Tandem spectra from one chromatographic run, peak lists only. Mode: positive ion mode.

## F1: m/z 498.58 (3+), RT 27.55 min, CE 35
```text
> 213.12, 19
> 481.20, 5
> 487.13, 14
> 618.86, 10
> 623.81, 15
> 632.71, 43
> 641.48, 100
> 667.32, 6
> 681.12, 5
> 690.09, 12
```

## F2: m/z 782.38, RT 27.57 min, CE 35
```text
> 333.16, 70
> 432.17, 35
> 480.30, 47
> 591.32, 47
> 600.28, 42
> 608.33, 48
> 618.29, 59
> 636.34, 64
> 764.33, 100
> 772.60, 47
```

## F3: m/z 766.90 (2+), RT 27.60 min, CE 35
```text
> 430.33, 24
> 501.37, 13
> 718.21, 13
> 748.38, 29
> 749.27, 93
> 757.81, 100
> 890.53, 14
> 961.55, 15
> 1103.61, 20
> 1276.73, 18
```

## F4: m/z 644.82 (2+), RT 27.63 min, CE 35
```text
> 375.25, 42
> 474.33, 36
> 479.42, 74
> 581.19, 100
> 602.35, 40
> 626.63, 38
> 771.40, 61
> 772.42, 25
> 802.71, 23
> 896.48, 34
```

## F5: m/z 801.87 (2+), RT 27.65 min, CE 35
```text
> 434.35, 46
> 708.99, 100
> 763.50, 45
> 774.23, 45
> 784.22, 100
> 855.47, 35
> 978.52, 82
> 1169.42, 37
> 1182.64, 62
> 1351.59, 32
```

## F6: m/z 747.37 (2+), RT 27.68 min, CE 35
```text
> 689.94, 22
> 716.26, 47
> 717.10, 29
> 724.61, 100
> 728.79, 36
> 729.66, 30
> 737.38, 55
> 738.15, 45
> 1263.63, 84
> 1281.70, 82
```

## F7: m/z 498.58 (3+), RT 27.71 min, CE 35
```text
> 213.15, 20
> 467.48, 21
> 480.20, 32
> 481.24, 33
> 487.19, 17
> 624.11, 18
> 628.85, 37
> 629.56, 26
> 633.14, 28
> 641.60, 100
```

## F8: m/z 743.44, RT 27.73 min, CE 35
```text
> 255.10, 19
> 320.24, 15
> 336.95, 14
> 436.17, 15
> 454.27, 10
> 699.47, 48
> 713.14, 26
> 724.90, 15
> 725.60, 100
> 726.68, 13
```

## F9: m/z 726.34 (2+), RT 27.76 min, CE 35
```text
> 557.47, 100
> 609.37, 50
> 717.49, 75
> 846.52, 59
> 895.35, 48
> 975.55, 70
> 1063.54, 19
> 1104.55, 57
> 1164.49, 19
> 1277.55, 18
```

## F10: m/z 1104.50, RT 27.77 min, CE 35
```text
> 557.43, 3
> 717.43, 19
> 846.51, 16
> 975.54, 11
> 1042.65, 3
> 1060.68, 4
> 1068.59, 3
> 1069.57, 2
> 1086.61, 100
> 1087.69, 5
```

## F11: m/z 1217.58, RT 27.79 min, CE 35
```text
> 557.37, 16
> 717.43, 79
> 846.50, 55
> 957.58, 17
> 975.55, 100
> 1173.65, 44
> 1181.58, 12
> 1182.58, 15
> 1199.71, 41
> 1200.66, 30
```

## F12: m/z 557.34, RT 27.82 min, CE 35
```text
> 175.06, 17
> 270.09, 20
> 365.12, 18
> 383.25, 13
> 495.48, 12
> 497.39, 14
> 513.34, 46
> 522.36, 16
> 539.38, 78
> 540.37, 100
```

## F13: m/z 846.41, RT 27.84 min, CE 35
```text
> 540.42, 8
> 557.41, 9
> 699.41, 6
> 700.43, 6
> 717.50, 84
> 755.44, 6
> 802.52, 10
> 827.98, 23
> 828.59, 100
> 829.54, 42
```

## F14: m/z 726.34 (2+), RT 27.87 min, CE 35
```text
> 389.35, 15
> 557.43, 100
> 609.37, 50
> 717.46, 75
> 846.53, 61
> 895.39, 47
> 975.59, 68
> 1063.40, 18
> 1104.61, 54
> 1164.48, 21
```

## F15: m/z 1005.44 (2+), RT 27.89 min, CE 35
```text
> 620.42, 68
> 751.45, 51
> 880.44, 69
> 884.16, 36
> 988.30, 82
> 991.50, 30
> 1121.58, 40
> 1390.59, 30
> 1566.68, 100
> 1567.71, 48
```

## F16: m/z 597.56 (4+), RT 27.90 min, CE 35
```text
> 200.08, 3
> 228.03, 2
> 511.90, 9
> 628.45, 2
> 683.37, 8
> 715.07, 4
> 718.71, 4
> 721.06, 100
> 762.08, 5
> 767.30, 12
```

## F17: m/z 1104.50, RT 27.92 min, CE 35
```text
> 557.45, 3
> 717.44, 19
> 828.53, 2
> 846.59, 14
> 975.54, 11
> 1042.46, 3
> 1060.61, 4
> 1068.55, 3
> 1086.58, 100
> 1087.60, 6
```

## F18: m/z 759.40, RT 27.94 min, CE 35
```text
> 371.41, 17
> 399.11, 22
> 541.33, 17
> 557.38, 20
> 585.36, 25
> 699.40, 20
> 724.45, 17
> 740.92, 23
> 741.53, 100
> 742.47, 96
```

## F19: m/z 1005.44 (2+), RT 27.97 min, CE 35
```text
> 620.36, 55
> 751.40, 41
> 880.47, 54
> 883.94, 25
> 987.91, 67
> 991.54, 21
> 1121.62, 32
> 1364.71, 24
> 1390.60, 24
> 1566.65, 100
```

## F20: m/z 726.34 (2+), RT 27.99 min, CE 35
```text
> 389.33, 17
> 557.41, 100
> 609.36, 46
> 717.45, 78
> 846.49, 62
> 895.37, 48
> 975.55, 71
> 1063.46, 17
> 1104.59, 54
> 1164.37, 21
```

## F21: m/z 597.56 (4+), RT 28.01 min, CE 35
```text
> 200.17, 2
> 228.03, 2
> 511.88, 9
> 628.40, 2
> 683.33, 7
> 715.10, 4
> 721.07, 100
> 762.09, 5
> 767.21, 12
> 855.53, 2
```

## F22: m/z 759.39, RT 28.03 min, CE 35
```text
> 286.22, 17
> 371.17, 20
> 399.12, 18
> 541.44, 17
> 557.31, 21
> 585.31, 23
> 699.46, 19
> 724.46, 16
> 741.46, 100
> 742.42, 89
```

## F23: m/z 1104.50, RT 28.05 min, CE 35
```text
> 557.42, 3
> 717.43, 19
> 846.57, 14
> 975.56, 11
> 1042.53, 3
> 1060.54, 5
> 1068.64, 3
> 1069.60, 2
> 1086.58, 100
> 1087.65, 6
```

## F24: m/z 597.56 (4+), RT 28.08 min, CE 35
```text
> 200.10, 3
> 511.88, 9
> 683.38, 8
> 715.10, 4
> 718.64, 3
> 721.06, 100
> 762.10, 5
> 767.03, 8
> 767.67, 4
> 855.51, 2
```

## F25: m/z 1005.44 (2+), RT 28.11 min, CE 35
```text
> 620.35, 66
> 751.42, 55
> 880.41, 64
> 884.19, 35
> 987.56, 34
> 988.33, 74
> 1121.63, 36
> 1390.50, 29
> 1566.70, 100
> 1567.70, 44
```

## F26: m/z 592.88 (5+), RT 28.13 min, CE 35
```text
> 543.94, 7
> 574.50, 4
> 605.91, 8
> 634.15, 45
> 662.44, 6
> 668.15, 7
> 679.72, 19
> 684.22, 100
> 708.41, 23
> 712.95, 38
```

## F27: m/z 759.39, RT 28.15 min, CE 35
```text
> 286.13, 14
> 371.20, 18
> 399.18, 15
> 557.29, 17
> 585.39, 19
> 699.47, 17
> 724.49, 13
> 725.46, 13
> 741.58, 100
> 742.49, 69
```

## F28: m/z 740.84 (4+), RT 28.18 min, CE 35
```text
> 613.34, 20
> 668.44, 23
> 669.39, 27
> 712.51, 30
> 720.79, 24
> 722.48, 63
> 723.43, 100
> 724.56, 88
> 725.27, 65
> 890.30, 29
```

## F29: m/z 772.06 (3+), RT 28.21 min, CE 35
```text
> 507.97, 86
> 601.44, 29
> 641.83, 25
> 650.78, 57
> 651.44, 18
> 1014.66, 100
> 1015.64, 20
> 1084.79, 17
> 1201.54, 12
> 1300.64, 48
```

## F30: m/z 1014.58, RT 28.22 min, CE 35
```text
> 553.25, 19
> 571.33, 25
> 642.42, 15
> 652.42, 40
> 670.38, 72
> 751.56, 57
> 769.43, 100
> 850.53, 32
> 868.48, 64
> 996.64, 43
```

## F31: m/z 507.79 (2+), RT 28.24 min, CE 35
```text
> 313.14, 27
> 341.18, 24
> 498.77, 33
> 674.54, 87
> 675.49, 18
> 830.59, 100
> 831.59, 25
> 917.55, 61
> 918.63, 20
> 927.62, 21
```

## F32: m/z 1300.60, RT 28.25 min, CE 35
```text
> 999.49, 8
> 1098.56, 5
> 1165.59, 5
> 1183.56, 7
> 1201.60, 15
> 1238.72, 7
> 1256.70, 7
> 1264.63, 33
> 1272.68, 8
> 1282.64, 100
```

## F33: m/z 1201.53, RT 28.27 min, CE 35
```text
> 730.32, 6
> 797.48, 6
> 801.45, 6
> 900.38, 5
> 999.49, 13
> 1139.59, 6
> 1147.61, 6
> 1157.62, 5
> 1165.54, 27
> 1183.52, 100
```

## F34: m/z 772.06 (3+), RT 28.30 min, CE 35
```text
> 507.83, 80
> 508.43, 17
> 601.21, 23
> 641.81, 25
> 651.02, 66
> 1014.64, 100
> 1015.75, 24
> 1035.27, 17
> 1084.81, 19
> 1300.66, 53
```

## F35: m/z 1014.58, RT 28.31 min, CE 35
```text
> 535.24, 16
> 553.30, 20
> 571.36, 24
> 652.37, 36
> 670.41, 68
> 751.44, 56
> 769.42, 100
> 850.53, 33
> 868.47, 60
> 996.63, 43
```

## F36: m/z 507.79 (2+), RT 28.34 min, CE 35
```text
> 313.18, 25
> 341.17, 20
> 499.03, 35
> 674.46, 84
> 769.43, 16
> 830.54, 100
> 831.58, 22
> 917.59, 63
> 918.69, 17
> 927.56, 20
```

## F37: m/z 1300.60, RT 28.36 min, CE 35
```text
> 900.45, 5
> 999.60, 6
> 1098.58, 5
> 1183.53, 8
> 1201.57, 16
> 1238.68, 6
> 1256.64, 6
> 1264.53, 36
> 1272.63, 7
> 1282.65, 100
```

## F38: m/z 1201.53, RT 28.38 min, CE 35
```text
> 730.29, 7
> 797.56, 8
> 801.46, 7
> 900.46, 6
> 999.56, 16
> 1139.62, 8
> 1147.55, 5
> 1165.53, 33
> 1182.97, 13
> 1183.60, 100
```

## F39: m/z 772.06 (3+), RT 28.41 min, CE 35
```text
> 507.99, 81
> 601.49, 27
> 633.02, 15
> 641.95, 26
> 650.82, 58
> 1014.67, 100
> 1015.65, 24
> 1035.26, 13
> 1084.55, 13
> 1300.68, 46
```

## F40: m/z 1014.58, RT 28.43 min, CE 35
```text
> 553.30, 21
> 571.24, 26
> 642.32, 15
> 652.46, 46
> 670.32, 72
> 751.43, 58
> 769.38, 100
> 850.63, 29
> 868.47, 63
> 996.62, 53
```

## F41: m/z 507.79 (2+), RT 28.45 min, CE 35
```text
> 313.19, 28
> 341.14, 24
> 477.03, 24
> 498.04, 26
> 498.96, 42
> 674.42, 95
> 830.49, 100
> 831.50, 20
> 917.60, 67
> 927.47, 23
```

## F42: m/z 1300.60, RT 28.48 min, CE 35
```text
> 999.47, 8
> 1098.67, 6
> 1183.67, 8
> 1201.61, 15
> 1238.63, 7
> 1246.63, 6
> 1256.76, 8
> 1264.54, 30
> 1272.80, 6
> 1282.64, 100
```

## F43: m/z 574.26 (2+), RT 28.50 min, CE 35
```text
> 283.12, 27
> 311.05, 24
> 410.33, 16
> 555.30, 16
> 556.29, 22
> 565.41, 39
> 619.40, 18
> 819.46, 17
> 837.46, 100
> 838.53, 10
```

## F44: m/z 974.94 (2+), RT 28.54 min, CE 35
```text
> 603.44, 17
> 717.47, 14
> 805.27, 10
> 846.51, 13
> 942.51, 43
> 943.28, 100
> 956.83, 16
> 957.67, 38
> 1160.72, 24
> 1161.67, 20
```

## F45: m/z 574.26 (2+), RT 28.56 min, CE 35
```text
> 283.12, 24
> 311.04, 29
> 410.24, 17
> 555.38, 17
> 556.29, 21
> 565.22, 36
> 619.37, 18
> 819.43, 18
> 837.50, 100
> 838.57, 12
```

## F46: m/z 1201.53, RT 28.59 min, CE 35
```text
> 643.32, 5
> 730.30, 6
> 797.48, 6
> 801.47, 5
> 900.38, 5
> 999.48, 15
> 1139.67, 5
> 1157.58, 6
> 1165.54, 29
> 1183.58, 100
```

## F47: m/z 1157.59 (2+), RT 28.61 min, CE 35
```text
> 999.49, 25
> 1014.62, 100
> 1015.62, 28
> 1113.76, 48
> 1201.61, 37
> 1282.62, 24
> 1300.60, 100
> 1301.72, 42
> 1315.73, 32
> 1517.77, 24
```

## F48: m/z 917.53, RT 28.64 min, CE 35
```text
> 428.34, 100
> 499.43, 27
> 537.27, 25
> 555.41, 53
> 573.42, 43
> 654.28, 71
> 672.37, 58
> 753.43, 26
> 804.33, 24
> 899.69, 61
```

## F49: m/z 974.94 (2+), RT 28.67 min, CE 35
```text
> 603.48, 18
> 717.46, 20
> 805.25, 11
> 846.55, 15
> 942.81, 100
> 943.61, 35
> 956.87, 20
> 957.64, 47
> 1160.71, 30
> 1161.71, 19
```

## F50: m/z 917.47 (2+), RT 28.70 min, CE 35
```text
> 428.36, 100
> 499.34, 31
> 804.40, 18
> 900.20, 22
> 1248.67, 18
> 1335.64, 53
> 1388.52, 35
> 1389.58, 53
> 1406.64, 98
> 1407.62, 41
```

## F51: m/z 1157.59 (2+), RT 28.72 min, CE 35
```text
> 999.53, 24
> 1014.62, 99
> 1015.78, 35
> 1113.60, 44
> 1140.25, 24
> 1201.56, 38
> 1300.68, 100
> 1301.76, 39
> 1315.71, 36
> 1517.72, 22
```

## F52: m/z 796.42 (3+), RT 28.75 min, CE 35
```text
> 430.22, 28
> 609.60, 25
> 767.03, 100
> 767.76, 56
> 779.38, 39
> 855.56, 69
> 856.54, 42
> 944.32, 24
> 954.49, 36
> 979.83, 37
```

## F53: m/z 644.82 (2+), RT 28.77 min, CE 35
```text
> 375.32, 63
> 474.47, 49
> 479.20, 83
> 581.14, 100
> 602.45, 61
> 626.39, 97
> 627.30, 65
> 771.35, 71
> 802.52, 46
> 896.54, 33
```

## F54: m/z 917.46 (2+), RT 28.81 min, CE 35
```text
> 428.33, 88
> 499.26, 28
> 804.42, 17
> 886.62, 15
> 899.79, 27
> 1248.66, 21
> 1335.59, 49
> 1388.56, 32
> 1389.54, 41
> 1406.63, 100
```

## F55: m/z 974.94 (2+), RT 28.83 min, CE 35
```text
> 603.45, 18
> 717.43, 21
> 846.49, 21
> 942.77, 100
> 943.65, 29
> 956.66, 10
> 957.61, 52
> 1160.74, 29
> 1161.69, 20
> 1345.69, 10
```

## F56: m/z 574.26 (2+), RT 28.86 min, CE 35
```text
> 283.12, 32
> 311.22, 23
> 410.38, 18
> 555.27, 24
> 556.42, 33
> 565.30, 44
> 619.42, 22
> 819.42, 18
> 837.46, 100
> 838.51, 15
```

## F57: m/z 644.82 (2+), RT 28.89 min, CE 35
```text
> 375.29, 60
> 474.34, 58
> 479.22, 47
> 581.19, 93
> 602.43, 42
> 626.37, 100
> 627.31, 64
> 771.34, 62
> 802.66, 45
> 957.45, 31
```

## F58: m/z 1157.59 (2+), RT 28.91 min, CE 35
```text
> 999.53, 28
> 1014.64, 100
> 1113.81, 52
> 1139.70, 48
> 1201.60, 39
> 1282.64, 24
> 1300.67, 99
> 1315.73, 36
> 1517.90, 15
> 1618.90, 28
```

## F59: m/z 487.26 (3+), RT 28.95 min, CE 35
```text
> 278.75, 59
> 390.28, 44
> 414.70, 43
> 457.38, 39
> 471.43, 40
> 519.37, 100
> 584.37, 51
> 674.12, 34
> 713.48, 24
> 747.36, 54
```

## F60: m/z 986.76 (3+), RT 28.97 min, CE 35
```text
> 824.92, 3
> 878.86, 7
> 932.91, 30
> 968.40, 3
> 969.29, 8
> 1053.77, 3
> 1135.29, 100
> 1216.02, 4
> 1216.71, 3
> 1236.92, 3
```

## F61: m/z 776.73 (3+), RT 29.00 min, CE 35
```text
> 514.88, 94
> 641.88, 25
> 650.85, 73
> 662.51, 65
> 712.50, 59
> 758.31, 59
> 759.26, 53
> 767.34, 31
> 1028.57, 100
> 1300.69, 58
```

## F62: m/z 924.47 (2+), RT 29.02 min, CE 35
```text
> 428.28, 100
> 499.57, 28
> 811.38, 24
> 906.63, 23
> 907.31, 26
> 1349.63, 50
> 1402.65, 31
> 1403.60, 46
> 1420.66, 96
> 1421.68, 43
```

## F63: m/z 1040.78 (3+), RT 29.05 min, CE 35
```text
> 878.79, 11
> 932.51, 12
> 986.72, 33
> 1022.23, 9
> 1022.88, 7
> 1023.62, 7
> 1024.69, 5
> 1135.23, 100
> 1216.33, 10
> 1317.36, 6
```

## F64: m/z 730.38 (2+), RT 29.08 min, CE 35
```text
> 414.29, 34
> 584.34, 58
> 632.43, 45
> 645.39, 59
> 673.90, 34
> 713.35, 40
> 876.50, 100
> 975.59, 61
> 1046.59, 62
> 1161.64, 77
```

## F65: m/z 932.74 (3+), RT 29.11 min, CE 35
```text
> 366.10, 1
> 528.18, 2
> 824.84, 3
> 878.93, 7
> 1033.53, 1
> 1126.48, 2
> 1135.23, 100
> 1136.62, 1
> 1216.24, 3
> 1236.81, 2
```

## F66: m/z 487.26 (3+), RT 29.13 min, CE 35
```text
> 278.70, 38
> 390.25, 50
> 415.02, 42
> 457.26, 32
> 469.27, 31
> 471.37, 41
> 519.29, 100
> 584.38, 50
> 673.98, 48
> 747.47, 65
```

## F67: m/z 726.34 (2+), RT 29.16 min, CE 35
```text
> 389.30, 18
> 557.39, 100
> 609.37, 43
> 717.42, 78
> 846.55, 59
> 895.31, 45
> 975.57, 69
> 1063.40, 16
> 1104.55, 52
> 1164.48, 21
```

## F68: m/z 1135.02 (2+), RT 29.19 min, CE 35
```text
> 473.29, 15
> 853.48, 12
> 907.19, 16
> 1025.01, 45
> 1025.66, 14
> 1033.79, 100
> 1054.57, 18
> 1075.42, 21
> 1117.75, 14
> 1796.83, 16
```

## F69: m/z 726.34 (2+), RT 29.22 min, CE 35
```text
> 557.43, 100
> 609.36, 43
> 717.41, 73
> 846.53, 52
> 895.31, 49
> 975.53, 60
> 1063.49, 17
> 1104.51, 52
> 1164.41, 16
> 1277.64, 16
```

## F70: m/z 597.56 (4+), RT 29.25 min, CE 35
```text
> 200.09, 3
> 511.91, 10
> 628.43, 3
> 683.38, 9
> 715.09, 4
> 718.72, 3
> 721.06, 100
> 762.08, 6
> 767.02, 8
> 767.70, 5
```

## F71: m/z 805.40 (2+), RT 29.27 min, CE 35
```text
> 495.25, 100
> 608.43, 53
> 721.43, 30
> 787.78, 42
> 1067.57, 33
> 1097.63, 29
> 1098.58, 35
> 1115.50, 61
> 1195.65, 38
> 1266.63, 44
```

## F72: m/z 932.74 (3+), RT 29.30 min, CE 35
```text
> 366.04, 1
> 528.14, 2
> 824.89, 2
> 878.93, 10
> 914.51, 1
> 1126.30, 1
> 1135.18, 100
> 1216.34, 2
> 1236.64, 2
> 1317.65, 1
```

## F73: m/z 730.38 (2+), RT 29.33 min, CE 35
```text
> 584.37, 62
> 632.38, 51
> 645.55, 93
> 674.11, 38
> 712.71, 56
> 828.32, 34
> 876.45, 100
> 975.47, 57
> 1046.61, 69
> 1161.60, 78
```

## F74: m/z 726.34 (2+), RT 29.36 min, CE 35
```text
> 389.31, 17
> 557.44, 100
> 609.30, 45
> 708.27, 15
> 717.48, 80
> 846.58, 55
> 895.39, 37
> 975.55, 66
> 1104.58, 49
> 1164.47, 19
```

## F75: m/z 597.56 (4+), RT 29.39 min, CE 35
```text
> 200.06, 3
> 511.88, 10
> 683.42, 9
> 715.11, 5
> 718.47, 2
> 720.48, 6
> 721.12, 100
> 761.98, 4
> 766.98, 7
> 767.70, 6
```

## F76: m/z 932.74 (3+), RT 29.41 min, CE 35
```text
> 528.19, 3
> 824.85, 5
> 878.90, 12
> 914.69, 3
> 915.43, 2
> 1053.55, 3
> 1135.04, 100
> 1135.67, 36
> 1216.23, 4
> 1236.64, 3
```

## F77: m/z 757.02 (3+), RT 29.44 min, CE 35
```text
> 681.30, 30
> 734.64, 16
> 744.09, 10
> 825.63, 28
> 907.20, 36
> 971.43, 29
> 972.21, 23
> 1021.29, 35
> 1025.29, 11
> 1033.82, 100
```

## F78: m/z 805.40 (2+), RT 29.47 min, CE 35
```text
> 495.36, 100
> 608.49, 51
> 676.30, 36
> 786.76, 42
> 787.67, 81
> 1097.62, 31
> 1098.58, 40
> 1115.50, 49
> 1195.67, 28
> 1266.66, 29
```

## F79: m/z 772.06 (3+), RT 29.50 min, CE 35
```text
> 508.00, 100
> 601.45, 28
> 632.99, 18
> 641.99, 33
> 651.02, 86
> 1014.65, 99
> 1015.65, 26
> 1035.20, 19
> 1300.71, 55
> 1301.67, 19
```

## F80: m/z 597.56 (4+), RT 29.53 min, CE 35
```text
> 200.11, 3
> 511.85, 10
> 579.18, 3
> 580.23, 2
> 683.36, 9
> 715.02, 3
> 721.10, 100
> 762.11, 5
> 767.03, 8
> 767.67, 5
```

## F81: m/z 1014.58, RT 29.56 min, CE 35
```text
> 424.32, 15
> 571.40, 20
> 652.38, 31
> 670.46, 61
> 751.44, 48
> 769.49, 100
> 850.55, 27
> 868.60, 41
> 995.83, 16
> 996.68, 49
```

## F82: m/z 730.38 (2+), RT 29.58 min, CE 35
```text
> 584.35, 57
> 632.40, 38
> 645.58, 100
> 712.37, 42
> 713.29, 45
> 876.46, 88
> 975.59, 58
> 1046.54, 71
> 1161.60, 73
> 1256.73, 36
```

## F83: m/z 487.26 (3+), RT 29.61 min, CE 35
```text
> 278.60, 49
> 390.25, 60
> 414.76, 65
> 457.53, 51
> 469.11, 67
> 519.29, 100
> 584.40, 47
> 632.54, 39
> 673.88, 37
> 747.46, 83
```

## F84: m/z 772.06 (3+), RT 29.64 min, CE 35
```text
> 508.00, 100
> 601.52, 34
> 641.82, 31
> 650.94, 74
> 753.59, 16
> 1014.70, 100
> 1015.75, 22
> 1084.75, 20
> 1300.65, 52
> 1301.76, 17
```

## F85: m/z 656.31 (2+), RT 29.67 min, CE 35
```text
> 533.73, 10
> 599.33, 11
> 604.34, 10
> 630.22, 13
> 638.80, 43
> 639.50, 10
> 880.46, 27
> 1027.50, 13
> 1066.59, 12
> 1084.48, 100
```

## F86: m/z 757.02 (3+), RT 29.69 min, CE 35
```text
> 681.22, 28
> 734.63, 9
> 743.91, 12
> 825.67, 38
> 907.17, 47
> 971.74, 61
> 1020.98, 27
> 1021.59, 29
> 1024.93, 9
> 1033.80, 100
```

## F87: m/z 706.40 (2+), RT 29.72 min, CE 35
```text
> 467.33, 9
> 520.27, 11
> 534.35, 8
> 580.23, 38
> 597.33, 29
> 684.41, 19
> 693.51, 34
> 815.50, 100
> 928.64, 16
> 1042.59, 17
```

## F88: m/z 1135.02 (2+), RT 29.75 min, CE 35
```text
> 853.65, 25
> 1016.02, 23
> 1024.88, 56
> 1025.66, 41
> 1033.57, 100
> 1034.24, 62
> 1054.68, 26
> 1116.73, 23
> 1117.63, 45
> 1796.86, 23
```

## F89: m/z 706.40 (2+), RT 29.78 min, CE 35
```text
> 467.33, 9
> 520.18, 9
> 580.37, 30
> 585.96, 8
> 597.32, 27
> 684.46, 18
> 693.39, 33
> 815.51, 100
> 928.53, 13
> 1042.69, 16
```

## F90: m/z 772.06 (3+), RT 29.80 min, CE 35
```text
> 507.83, 72
> 601.22, 26
> 641.89, 36
> 650.98, 74
> 753.56, 30
> 754.53, 25
> 762.56, 35
> 1014.61, 100
> 1015.62, 18
> 1300.65, 51
```

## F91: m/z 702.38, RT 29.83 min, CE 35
```text
> 449.25, 31
> 467.17, 27
> 485.41, 28
> 520.28, 77
> 534.33, 38
> 538.46, 40
> 556.41, 32
> 574.27, 46
> 666.38, 23
> 684.47, 100
```

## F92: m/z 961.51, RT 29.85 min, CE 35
```text
> 360.14, 3
> 548.34, 3
> 560.38, 2
> 659.36, 3
> 743.77, 3
> 744.60, 7
> 761.48, 100
> 942.63, 2
> 943.52, 6
> 944.55, 8
```

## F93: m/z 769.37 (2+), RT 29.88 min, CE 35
```text
> 577.32, 64
> 604.24, 29
> 723.44, 35
> 750.63, 58
> 751.59, 60
> 760.41, 42
> 761.36, 100
> 961.65, 56
> 1363.78, 33
> 1364.89, 24
```

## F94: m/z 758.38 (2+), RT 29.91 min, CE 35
```text
> 351.15, 26
> 537.31, 32
> 565.36, 58
> 626.36, 28
> 719.35, 32
> 737.44, 55
> 890.56, 100
> 961.62, 97
> 962.70, 28
> 1090.64, 40
```

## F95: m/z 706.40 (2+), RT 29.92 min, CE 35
```text
> 467.20, 9
> 520.31, 9
> 534.28, 8
> 580.34, 30
> 597.33, 29
> 684.56, 16
> 693.30, 36
> 815.54, 100
> 928.61, 13
> 1042.72, 15
```

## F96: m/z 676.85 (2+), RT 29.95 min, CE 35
```text
> 472.31, 94
> 667.96, 100
> 732.43, 45
> 863.51, 46
> 881.49, 64
> 992.53, 95
> 1075.58, 44
> 1093.52, 63
> 1206.62, 84
> 1207.62, 42
```

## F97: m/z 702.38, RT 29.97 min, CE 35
```text
> 449.22, 34
> 467.19, 31
> 485.48, 28
> 520.25, 73
> 534.35, 44
> 538.41, 39
> 556.35, 35
> 574.28, 40
> 666.51, 24
> 684.47, 100
```

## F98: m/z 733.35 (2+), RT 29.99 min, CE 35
```text
> 557.36, 100
> 585.44, 49
> 616.38, 37
> 704.44, 92
> 711.04, 33
> 715.52, 51
> 717.55, 88
> 909.46, 53
> 989.55, 57
> 1118.60, 47
```

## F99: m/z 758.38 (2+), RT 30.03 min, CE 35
```text
> 537.33, 29
> 555.22, 25
> 565.44, 51
> 626.34, 34
> 719.42, 25
> 737.41, 60
> 890.59, 100
> 961.65, 100
> 1090.60, 38
> 1276.76, 27
```

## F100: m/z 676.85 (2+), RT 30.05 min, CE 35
```text
> 472.25, 69
> 659.32, 42
> 668.04, 100
> 732.40, 36
> 863.53, 40
> 881.49, 42
> 992.53, 70
> 1075.62, 36
> 1093.51, 46
> 1206.73, 52
```

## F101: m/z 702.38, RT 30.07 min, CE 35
```text
> 449.26, 29
> 467.33, 24
> 485.42, 16
> 520.33, 63
> 534.39, 36
> 538.35, 39
> 556.22, 24
> 574.32, 38
> 666.44, 23
> 684.41, 100
```

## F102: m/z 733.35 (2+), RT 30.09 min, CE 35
```text
> 472.33, 59
> 557.37, 58
> 585.32, 73
> 704.50, 100
> 705.53, 39
> 714.29, 27
> 714.96, 29
> 715.62, 61
> 909.23, 34
> 989.56, 39
```

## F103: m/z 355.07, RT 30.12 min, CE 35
```text
> 266.94, 100
> 269.10, 2
> 284.87, 17
> 309.10, 1
> 311.18, 1
> 327.17, 2
> 336.14, 3
> 337.12, 11
> 338.22, 2
> 339.15, 4
```

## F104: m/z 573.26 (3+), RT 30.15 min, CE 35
```text
> 299.10, 13
> 327.01, 6
> 520.71, 2
> 537.33, 5
> 557.51, 10
> 615.02, 9
> 650.40, 2
> 687.68, 4
> 696.59, 100
> 778.10, 9
```

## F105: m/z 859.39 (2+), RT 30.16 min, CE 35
```text
> 299.12, 31
> 696.60, 100
> 778.13, 32
> 813.53, 36
> 928.49, 45
> 1113.62, 89
> 1181.49, 28
> 1228.65, 47
> 1310.56, 35
> 1391.74, 47
```

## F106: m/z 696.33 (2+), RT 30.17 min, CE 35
```text
> 408.37, 14
> 537.36, 18
> 557.47, 100
> 614.91, 11
> 656.87, 12
> 678.78, 18
> 687.55, 34
> 813.47, 22
> 928.47, 42
> 984.48, 15
```

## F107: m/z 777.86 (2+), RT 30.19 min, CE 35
```text
> 557.50, 40
> 614.96, 100
> 696.51, 46
> 760.63, 48
> 813.43, 67
> 928.50, 82
> 1018.53, 51
> 1113.61, 87
> 1147.56, 55
> 1228.65, 86
```

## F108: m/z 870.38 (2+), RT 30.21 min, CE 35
```text
> 627.37, 49
> 707.36, 22
> 797.69, 45
> 806.57, 52
> 813.38, 21
> 852.76, 100
> 853.53, 21
> 927.41, 24
> 1113.60, 32
> 1332.59, 26
```

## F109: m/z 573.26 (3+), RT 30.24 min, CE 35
```text
> 299.12, 14
> 326.97, 6
> 537.37, 5
> 557.53, 10
> 615.15, 8
> 650.40, 2
> 687.44, 3
> 688.06, 2
> 696.60, 100
> 778.16, 10
```

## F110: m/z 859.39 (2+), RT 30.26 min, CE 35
```text
> 299.17, 37
> 696.40, 95
> 778.09, 40
> 813.48, 46
> 928.53, 57
> 1113.57, 100
> 1181.55, 37
> 1228.70, 73
> 1310.59, 48
> 1391.73, 56
```

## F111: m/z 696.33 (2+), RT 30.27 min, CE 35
```text
> 408.24, 15
> 537.26, 18
> 557.42, 100
> 656.84, 12
> 679.06, 15
> 687.46, 29
> 813.41, 25
> 855.43, 15
> 928.50, 40
> 984.48, 14
```

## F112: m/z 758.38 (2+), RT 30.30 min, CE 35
```text
> 537.27, 35
> 565.43, 46
> 626.37, 35
> 719.47, 30
> 737.34, 64
> 890.59, 97
> 951.45, 28
> 961.64, 100
> 972.19, 31
> 1034.11, 29
```

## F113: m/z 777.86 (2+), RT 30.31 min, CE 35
```text
> 557.59, 51
> 615.04, 100
> 696.66, 50
> 760.32, 70
> 768.77, 73
> 813.47, 60
> 928.51, 87
> 1113.63, 81
> 1147.51, 51
> 1228.64, 79
```

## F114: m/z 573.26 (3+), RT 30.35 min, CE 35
```text
> 299.18, 13
> 327.09, 6
> 537.36, 6
> 557.56, 11
> 615.08, 8
> 687.37, 2
> 688.05, 2
> 696.59, 100
> 777.98, 7
> 778.58, 3
```

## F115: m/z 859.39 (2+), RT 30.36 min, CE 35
```text
> 299.11, 29
> 696.53, 100
> 778.08, 30
> 813.48, 38
> 928.52, 46
> 1113.64, 78
> 1181.49, 30
> 1228.64, 40
> 1310.53, 34
> 1391.75, 46
```

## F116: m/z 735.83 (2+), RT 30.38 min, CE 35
```text
> 557.43, 100
> 609.66, 22
> 618.83, 53
> 717.22, 22
> 718.35, 51
> 719.34, 26
> 865.43, 73
> 914.31, 43
> 994.47, 83
> 1123.53, 71
```

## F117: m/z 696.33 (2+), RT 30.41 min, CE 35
```text
> 408.28, 14
> 537.29, 15
> 557.45, 100
> 673.69, 13
> 678.65, 18
> 687.41, 28
> 813.41, 24
> 855.42, 12
> 928.59, 38
> 984.53, 15
```

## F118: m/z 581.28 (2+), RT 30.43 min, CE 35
```text
> 390.37, 20
> 488.33, 37
> 519.45, 19
> 562.45, 24
> 569.58, 16
> 747.42, 37
> 772.34, 20
> 876.44, 100
> 940.31, 24
> 975.61, 25
```

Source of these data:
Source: Homo sapiens
Instrument: Thermo LTQ XL
Material: sweat
Treatment: exercise on treadmill
Method: gel loaded with 2ug_Protein
Fraction: gel slice F
Sample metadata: chromatography: Reversed phase; Easy-Spray PepMap 50µm x 150µm, 100Å, 2µm
Project: The in-gel proteomic characterization of exercise-induced sweat - (part III)
